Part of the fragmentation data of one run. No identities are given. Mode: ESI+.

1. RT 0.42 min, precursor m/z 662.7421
strong (>30%): 138.0543 186.0759 204.0853 273.1099 291.1188 436.1903
medium (5-30%): 81.0351 85.0303 97.0322 126.0540 128.0769 136.0403 144.0664 148.0363 152.0514 157.0499 168.0665 179.0508 187.0782 196.0608 214.0656 216.0813 222.0970 238.0674 261.0479 292.1190 297.0990 305.1033 313.1422 372.1275 400.1654 418.1801 419.1881 501.2621 622.0309 639.2740

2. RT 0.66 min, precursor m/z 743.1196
strong (>30%): 622.0281
medium (5-30%): 105.0693 122.0956 540.0048 623.0302
weak (<5%): 602.0211 616.6141 624.0312

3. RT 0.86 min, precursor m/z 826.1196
strong (>30%): 188.0710 622.0268
medium (5-30%): 159.0909 205.0954 623.0258 644.0150
weak (<5%): 146.0586 147.0692 155.0835 175.1068 207.0359 249.0644 260.0945 383.1544 401.0438 408.0662 410.8831 439.9383 469.3994 472.2714 485.0510 502.9499 540.0092 565.0963 583.9319 587.1083 624.0402 632.1155 645.0119 648.1928 658.2001 682.0869 685.9108 764.7988

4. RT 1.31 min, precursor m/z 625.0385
strong (>30%): 622.0288 623.0317
medium (5-30%): 477.9884 540.0063 558.0162
weak (<5%): 331.9529 393.9713 413.9754 415.9727 455.9867 475.9931 541.0084

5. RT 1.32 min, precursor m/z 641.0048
strong (>30%): 428.4319 602.0185
medium (5-30%): 136.0818 183.0743 213.0699 234.9868 301.1141 311.9900 327.9990 374.1443 383.8476 397.0991 420.4888 428.0810 445.1662 477.0355 510.9456 538.2437 599.9507 601.1749 602.1115

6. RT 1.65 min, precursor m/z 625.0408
strong (>30%): 622.0287 623.0318
medium (5-30%): 477.9908 540.0059 558.0173
weak (<5%): 393.9700 455.9884 475.9923 541.0099

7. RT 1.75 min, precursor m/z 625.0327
strong (>30%): 622.0285 623.0314
medium (5-30%): 477.9898 540.0057 558.0171
weak (<5%): 393.9698 413.9772 415.9711 455.9874 475.9942 541.0093

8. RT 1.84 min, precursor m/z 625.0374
strong (>30%): 622.0288 623.0311
medium (5-30%): 477.9886 540.0061
weak (<5%): 393.9697 413.9756 455.9865 475.9956 541.0085 558.0175

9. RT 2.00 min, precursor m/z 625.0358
strong (>30%): 622.0287 623.0319
medium (5-30%): 540.0056
weak (<5%): 331.9539 393.9701 413.9765 415.9745 455.9888 475.9955 477.9902 541.0085 558.0155

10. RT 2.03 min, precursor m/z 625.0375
strong (>30%): 622.0287 623.0315
medium (5-30%): 477.9886 540.0068
weak (<5%): 331.9535 393.9713 413.9762 455.9898 475.9955 541.0115 558.0169

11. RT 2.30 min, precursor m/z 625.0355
strong (>30%): 622.0287 623.0314
medium (5-30%): 540.0059
weak (<5%): 393.9702 413.9746 415.9727 455.9890 475.9937 477.9896 541.0080 558.0173

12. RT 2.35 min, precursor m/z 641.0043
strong (>30%): 108.0538 357.0526 393.1005 526.5013 602.0306
medium (5-30%): 244.9773 261.1403 268.9185 289.1433 298.1278 336.0796 370.4338 393.9756 409.0528 412.1199 430.1451 439.0966 472.0645 484.5874 504.1684 507.0745 518.0018 526.0447 542.0087 572.0007 584.7349 597.6799 609.1321 637.9717 638.9723

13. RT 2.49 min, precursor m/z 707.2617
strong (>30%): 150.0775 362.0859 637.2638
medium (5-30%): 144.0689 151.0779 191.0856 223.0753 226.0808 226.1575 239.0987 304.1020 361.1918 363.0872 363.1625 367.0133 405.6905 463.2255 467.0677 486.2120 491.0873 518.2795 522.6884 523.1024 528.1304 550.1360 560.6788 569.1227 583.1367 584.2241 622.0352 623.0290 623.7358 637.7592 638.2942 666.2775 666.7709

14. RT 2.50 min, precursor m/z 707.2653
strong (>30%): 150.0775 362.0861 637.2634
medium (5-30%): 86.0942 147.0826 151.0828 156.0796 214.0652 217.0798 221.1370 295.0626 360.1209 363.0796 404.0843 414.6964 453.1896 457.2339 468.1574 478.1996 503.1075 556.6384 558.1711 569.0944 602.0208 622.0249 622.1365 630.2220 630.7515 637.7725 638.2758 644.0099 664.7576 666.2867 666.7706 667.9585 703.0051

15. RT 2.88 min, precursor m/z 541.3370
strong (>30%): 191.0722 541.3351
medium (5-30%): 86.0592 86.0940 95.0160 112.1160 155.1159 164.0712 165.0741 182.0490 183.1156 192.0763 217.0802 220.1384 227.0515 247.1423 248.0645 248.1202 279.1073 281.1988 283.1613 296.1061 303.0934 303.1677 320.0397 351.2667 362.2339 363.1657 363.2532 370.1724 377.2532 378.2625 393.2881 395.3489 405.2520 472.1395

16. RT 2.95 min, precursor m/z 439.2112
strong (>30%): 437.2388
medium (5-30%): 84.0466 84.0826 93.0428 110.0732 111.0881 120.0794 128.0718 129.1062 136.0979 141.1057 153.1095 156.0749 167.0877 169.1015 179.0932 194.0757 198.1283 208.0833 224.1011 225.1027 239.1021 250.1776 255.1143 282.0675 316.1663 317.1382 326.9201 341.1213 344.1433 345.2902 365.2754 379.2018 383.1790 387.0219 392.2394

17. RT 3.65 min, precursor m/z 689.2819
strong (>30%): 343.1646 344.1724 591.3190 689.2828
medium (5-30%): 180.1228 213.1253 215.1414 295.1005 345.1772 361.1293 369.0555 424.2595 440.2299 466.2284 468.2006 468.2511 469.2542 470.2596 564.2054 565.3057 566.3047 592.3270 622.0259
weak (<5%): 84.0830 165.0518 175.1191 181.0865 199.0722 217.0198 423.1720 464.2162 504.2402 595.2966 629.1816 651.6945 686.3540

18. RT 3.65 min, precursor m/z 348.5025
strong (>30%): 225.0915 249.0910 267.1014 277.0872 295.0959
medium (5-30%): 107.0494 145.0630 173.0603 221.0950 226.0971 231.0840 250.0935 253.0846 268.1060 271.0923 278.0934 296.1006
weak (<5%): 119.0904 161.0583 179.0853 193.0996 203.0828 212.0778 219.1156 220.0868 222.1024 231.0379 237.0935 239.1059 248.0848 249.0493 251.0928 254.0887 259.0751 269.1120 285.1157

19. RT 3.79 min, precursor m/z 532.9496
strong (>30%): 159.0897 188.0716 205.0967 237.1339
medium (5-30%): 97.0718 106.0635 110.0728 116.0690 124.0417 129.1036 138.0673 142.0687 146.0570 156.1090 161.0986 164.1241 166.0622 175.1192 180.0833 180.0992 189.0721 213.1620 217.0898 220.1086 223.1604 224.0974 225.0901 270.1414 293.0866 336.1064 347.1393 384.6855 385.0491 400.1140 486.2828 494.1390

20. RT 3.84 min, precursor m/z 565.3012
strong (>30%): 343.1642 344.1700 345.1792 565.3035
medium (5-30%): 120.0810 136.0732 181.1053 271.1419 330.1562 441.2296 468.2518 469.2609
weak (<5%): 86.0964 102.0536 156.0170 156.1030 167.0591 221.0712 243.1335 257.1564 279.0745 282.1472 285.1721 301.1624 311.0911 333.0600 411.3076 440.2165 440.2817 442.6758 455.7363 470.2768 478.2623 482.2315 558.2574 563.3561

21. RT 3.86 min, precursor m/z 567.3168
strong (>30%): 345.1814 442.2318 470.2609 567.3171
medium (5-30%): 109.0850 110.0721 120.0835 201.1003 213.1058 222.1582 223.1294 228.2314 231.1449 249.0101 252.0292 257.1489 267.0872 299.1449 302.1003 313.0080 327.1768 343.1603 344.1726 346.1826 347.0200 354.1259 403.0915 405.0365 419.1910 440.2176 441.2299 443.2336 444.2576 529.3240 565.2883 565.3719

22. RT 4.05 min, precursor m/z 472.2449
strong (>30%): 180.1016
medium (5-30%): 168.0645 181.1050 183.1054 303.1674 304.1711 347.1584
weak (<5%): 124.0762 132.9850 150.0530 166.0865 173.1294 174.1394 180.1392 185.1290 203.1360 348.1621 470.2959

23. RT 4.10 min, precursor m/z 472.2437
strong (>30%): 180.1019
medium (5-30%): 168.0673 181.1058 183.1027 303.1715 347.1609
weak (<5%): 124.0778 140.0699 171.1179 175.1486 182.0937 184.1078 247.0852 304.1672 348.1642

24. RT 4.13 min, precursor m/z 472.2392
strong (>30%): 183.1029
medium (5-30%): 175.1473 180.1001 182.0949 184.1052
weak (<5%): 91.0530 116.9861 121.1074 124.0758 138.0916 149.1022 158.1052 159.1148 163.1417 171.1104 183.1698 184.1325 185.1308 187.1487 201.1487 205.1659 211.1482 225.1309 247.1691 290.1116 326.1139 347.1398 347.1635 350.2123 361.2880

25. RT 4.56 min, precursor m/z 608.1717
strong (>30%): 180.1014 549.1600 608.1717
medium (5-30%): 303.1696 547.1590 550.1682 606.1705
weak (<5%): 120.1395 124.0771 175.1130 177.0183 181.1040 182.0775 259.1689 311.1378 329.1394 335.1211 393.1837 423.4787 431.1475 482.2318 484.2395 492.1201 496.2120 504.1551 509.2811 545.2833 549.2521 561.1732 564.1382 565.1514 589.2853 591.2831 593.1704 606.1020 606.2812

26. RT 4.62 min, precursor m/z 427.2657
strong (>30%): 427.2661
medium (5-30%): 101.0437 131.0829 159.1169 168.1460 173.1291 188.0338 199.1260 201.1660 203.1784 229.1155 232.1140 242.1507 247.1784 253.1931 266.1667 271.0135 278.2061 279.2177 282.2336 297.1706 319.2432 323.3218 331.6952 335.2188 337.2487 345.2057 354.2550 355.2640 356.2626
weak (<5%): 116.0736 173.0992 195.1315 221.1521 394.2230 412.2669

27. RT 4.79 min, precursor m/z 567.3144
strong (>30%): 180.1017
medium (5-30%): 105.0699 145.1179 166.0838 181.1066 267.1206 275.1434 276.1422 303.1717 304.1895 355.2596 414.3042 431.2683 442.2373 443.2168 565.3200
weak (<5%): 96.0479 161.0912 179.0326 182.0934 184.1656 247.0740 278.1028 305.1827 346.1784 364.1247 425.1295 448.3481 464.2615 468.7303 472.3248 490.2249 497.2764 507.6935 527.2858 565.3850

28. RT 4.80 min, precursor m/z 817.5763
strong (>30%): 355.2600 373.2706
medium (5-30%): 337.2509 356.2639 374.2741
weak (<5%): 159.1157 161.1323 313.2127 319.2385 338.2543 343.2611 357.2670 391.2811

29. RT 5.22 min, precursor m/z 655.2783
strong (>30%): 655.2790
medium (5-30%): 147.0760 149.1322 197.1691 198.0866 204.9047 239.1139 245.1311 272.9435 277.1524 277.2132 299.1199 323.1096 342.2285 367.2122 371.1572 386.0810 409.1753 412.2861 447.2474 483.1964 483.2649 494.1314 499.2179 543.2585 569.1538 575.3301 576.6849 592.1804 596.2592 606.2453 609.3788 617.2271 619.3173 634.3398 637.3177

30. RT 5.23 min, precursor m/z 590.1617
strong (>30%): 531.1471 590.1600
medium (5-30%): 532.1528 588.1664
weak (<5%): 180.1039 343.1622 472.1331 517.1326 529.1530 530.1603 533.1504 581.2914

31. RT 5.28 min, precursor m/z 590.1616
strong (>30%): 531.1481 590.1606
medium (5-30%): 180.1013 303.1707 532.1535 588.1672
weak (<5%): 124.0783 343.1676 344.1733 409.1591 468.2488 472.1314 529.1479 533.1534

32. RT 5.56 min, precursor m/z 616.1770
strong (>30%): 557.1627 616.1754
medium (5-30%): 558.1669 614.1808
weak (<5%): 498.1489 543.1484 544.1449 555.1686 556.1771 559.1713

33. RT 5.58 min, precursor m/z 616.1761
strong (>30%): 557.1619 616.1751
medium (5-30%): 558.1660
weak (<5%): 498.1502 543.1487 555.1701 556.1717 559.1702 614.1822

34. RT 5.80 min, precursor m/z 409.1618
strong (>30%): 409.1593
medium (5-30%): 91.0548 98.1036 121.0914 122.1043 123.0020 136.0515 145.1024 153.0473 159.1184 173.1314 178.1246 199.1447 204.0663 209.1331 213.0021 215.0300 247.1657 256.9217 259.0902 264.2060 265.1627 285.0747 291.1256 304.1488 313.9867 320.0249 320.2579 332.1054 355.2637 358.3454 360.2289 360.6706 370.9964 373.2672 390.6732

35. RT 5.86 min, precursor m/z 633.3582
strong (>30%): 633.3538
medium (5-30%): 85.0312 91.0554 117.0711 129.0972 130.0896 133.1035 135.1138 144.1063 148.0988 183.0647 281.2220 411.2599 432.3552 472.3413 530.3125 590.3051 616.1779
weak (<5%): 95.0833 130.0507 155.0823 161.0942 163.0262 185.1341 197.1373 256.2643 261.1108 292.8987 321.9992 403.2226 408.2874 435.1681 456.3153 503.1996 516.0896 631.3614

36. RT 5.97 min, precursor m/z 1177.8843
strong (>30%): 357.2784
medium (5-30%): 339.2683 358.2816 375.2888 785.5912 786.5949
weak (<5%): 359.2851 376.2920 767.5806

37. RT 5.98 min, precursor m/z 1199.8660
strong (>30%): 415.2814
medium (5-30%): 416.2849 433.2919 434.2961 807.5727 808.5763
weak (<5%): 417.2869 809.5799

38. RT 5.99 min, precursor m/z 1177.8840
strong (>30%): 357.2786
medium (5-30%): 339.2680 358.2822 375.2890 785.5909 786.5956
weak (<5%): 359.2848 376.2920 767.5823

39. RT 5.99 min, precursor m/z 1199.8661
strong (>30%): 415.2815
medium (5-30%): 416.2849 433.2924 434.2949 807.5732 808.5752
weak (<5%): 417.2890

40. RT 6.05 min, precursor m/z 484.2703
strong (>30%): 197.1178 211.1340 484.2697
medium (5-30%): 196.1097 198.1222 210.1282 212.1383 299.2586
weak (<5%): 103.0837 111.0842 155.0094 168.0882 176.0569 184.0774 211.2041 213.1594 300.2593 330.0339 359.1704 367.2143 389.2830 423.1940 435.9774 466.2599 469.2394 470.2451

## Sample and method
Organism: Mus musculus
Instrument: impact
Study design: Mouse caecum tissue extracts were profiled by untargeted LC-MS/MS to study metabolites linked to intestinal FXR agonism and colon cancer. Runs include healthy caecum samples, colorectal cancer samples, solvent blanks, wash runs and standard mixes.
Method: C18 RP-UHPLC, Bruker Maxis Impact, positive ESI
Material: caecum tissue
Health: healthy
Extract: methanol-water (1:1)
Data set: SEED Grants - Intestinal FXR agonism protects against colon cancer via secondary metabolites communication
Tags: SEED Grants, Mouse, GNPS, Metabolomics
Repository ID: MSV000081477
